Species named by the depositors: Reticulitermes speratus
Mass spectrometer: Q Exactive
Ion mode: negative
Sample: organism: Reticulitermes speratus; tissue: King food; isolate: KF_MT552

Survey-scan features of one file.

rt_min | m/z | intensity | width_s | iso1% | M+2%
21.24 | 274.937 | 1.0e4 | 14 | - | -
21.24 | 308.906 | 1.0e4 | 11 | - | -
21.24 | 453.859 | 9.0e3 | 23 | - | -
21.28 | 447.225 | 1.1e4 | 21 | - | -
21.28 | 430.534 | 9.8e3 | 30 | - | -
21.28 | 315.893 | 9.7e3 | 11 | - | -
21.28 | 382.875 | 9.4e3 | 30 | - | -
21.31 | 407.863 | 1.7e4 | 36 | - | -
21.31 | 265.851 | 1.3e4 | 74 | - | -
21.31 | 331.177 | 1.0e4 | 28 | - | -
21.31 | 493.820 | 1.0e4 | 21 | - | -
21.31 | 315.109 | 1.0e4 | 38 | - | -
21.31 | 310.932 | 9.2e3 | 16 | - | -
21.34 | 248.922 | 2.6e4 | 162 | - | -
21.34 | 391.888 | 2.4e4 | 52 | - | -
21.34 | 521.215 | 1.7e4 | 70 | - | -
21.34 | 480.172 | 1.2e4 | 146 | - | -
21.34 | 317.881 | 1.0e4 | 22 | - | -
21.34 | 243.124 | 9.2e3 | 31 | - | -
21.38 | 388.876 | 1.0e4 | 40 | - | -
21.38 | 239.129 | 9.7e3 | 19 | - | -
21.41 | 303.109 | 9.0e3 | 27 | - | -
21.44 | 221.024 | 3.6e4 | 247 | - | -
21.44 | 265.148 | 1.4e4 | 127 | - | -
21.44 | 359.172 | 1.2e4 | 21 | - | -
21.47 | 467.190 | 3.1e4 | 9 | - | -
21.47 | 446.161 | 2.0e4 | 9 | - | -
21.47 | 499.365 | 1.9e4 | 8 | - | -
21.47 | 405.159 | 1.0e4 | 9 | - | -
21.50 | 403.164 | 2.6e4 | 11 | - | -
21.50 | 510.155 | 1.2e4 | 10 | - | -
21.50 | 371.281 | 1.1e4 | 17 | - | -
21.50 | 255.087 | 1.1e4 | 70 | - | -
21.50 | 253.144 | 9.3e3 | 16 | - | -
21.54 | 301.239 | 1.9e4 | 8 | - | -
21.54 | 563.090 | 1.9e4 | 11 | - | -
21.54 | 497.165 | 1.3e4 | 15 | - | -
21.54 | 417.213 | 1.1e4 | 29 | - | -
21.54 | 576.120 | 1.0e4 | 11 | - | -
21.57 | 477.235 | 1.1e4 | 23 | - | -
21.57 | 328.984 | 9.8e3 | 31 | - | -
21.60 | 317.161 | 1.4e4 | 29 | - | -
21.60 | 373.151 | 1.0e4 | 15 | - | -
21.60 | 382.001 | 9.3e3 | 11 | - | -
21.63 | 501.303 | 4.5e4 | 12 | - | -
21.63 | 320.887 | 4.0e4 | 30 | - | -
21.63 | 241.946 | 2.2e4 | 26 | - | -
21.63 | 360.882 | 2.1e4 | 42 | - | -
21.63 | 232.988 | 1.6e4 | 34 | - | -
21.63 | 249.971 | 1.6e4 | 22 | - | -
21.63 | 297.135 | 1.3e4 | 29 | - | -
21.63 | 249.150 | 1.1e4 | 82 | - | -
21.67 | 225.897 | 4.3e4 | 31 | - | -
21.67 | 420.842 | 3.5e4 | 33 | - | -
21.67 | 306.909 | 2.4e4 | 42 | - | -
21.67 | 279.857 | 2.2e4 | 11 | - | -
21.67 | 342.825 | 1.7e4 | 21 | - | -
21.67 | 407.192 | 1.7e4 | 15 | - | -
21.67 | 277.877 | 1.5e4 | 37 | - | -
21.67 | 230.986 | 1.5e4 | 67 | - | -
21.67 | 409.956 | 1.4e4 | 26 | - | -
21.67 | 328.904 | 1.3e4 | 45 | - | -
21.67 | 283.192 | 1.3e4 | 59 | - | -
21.67 | 298.156 | 1.3e4 | 25 | - | -
21.67 | 301.093 | 1.0e4 | 42 | - | -
21.67 | 237.888 | 1.0e4 | 82 | - | -
21.71 | 361.890 | 5.4e4 | 11 | - | -
21.74 | 290.934 | 1.0e4 | 61 | - | -
21.74 | 348.985 | 9.4e3 | 20 | - | -
21.78 | 424.819 | 1.3e4 | 18 | - | -
21.78 | 305.927 | 1.1e4 | 55 | - | -
21.78 | 382.875 | 1.1e4 | 23 | - | -
21.82 | 308.936 | 2.8e4 | 35 | - | -
21.82 | 325.862 | 1.2e4 | 21 | - | -
21.85 | 447.333 | 2.4e4 | 10 | - | -
21.85 | 433.333 | 1.9e4 | 9 | - | -
21.85 | 466.835 | 1.1e4 | 13 | - | -
21.85 | 305.861 | 1.0e4 | 17 | - | -
21.85 | 372.902 | 9.8e3 | 21 | - | -
21.88 | 295.906 | 3.0e4 | 35 | - | -
21.88 | 359.974 | 1.8e4 | 31 | - | -
21.88 | 292.958 | 1.6e4 | 52 | - | -
21.88 | 291.865 | 1.1e4 | 19 | - | -
21.88 | 258.959 | 1.0e4 | 32 | - | -
21.88 | 388.876 | 9.5e3 | 25 | - | -
21.91 | 424.389 | 1.9e4 | 33 | - | -
21.91 | 497.422 | 1.4e4 | 54 | - | -
21.91 | 349.906 | 1.3e4 | 63 | - | -
21.91 | 382.000 | 1.3e4 | 15 | - | -
21.91 | 254.976 | 1.2e4 | 21 | - | -
21.91 | 405.865 | 1.2e4 | 18 | - | -
21.91 | 303.989 | 1.0e4 | 23 | - | -
21.91 | 374.990 | 9.5e3 | 19 | - | -
21.94 | 317.966 | 1.6e4 | 27 | - | -
21.94 | 387.834 | 1.2e4 | 14 | - | -
21.94 | 377.938 | 1.0e4 | 25 | - | -
21.94 | 283.929 | 1.0e4 | 19 | - | -
21.94 | 342.052 | 1.0e4 | 25 | - | -
21.94 | 363.892 | 1.0e4 | 19 | - | -
21.94 | 231.871 | 9.0e3 | 21 | - | -
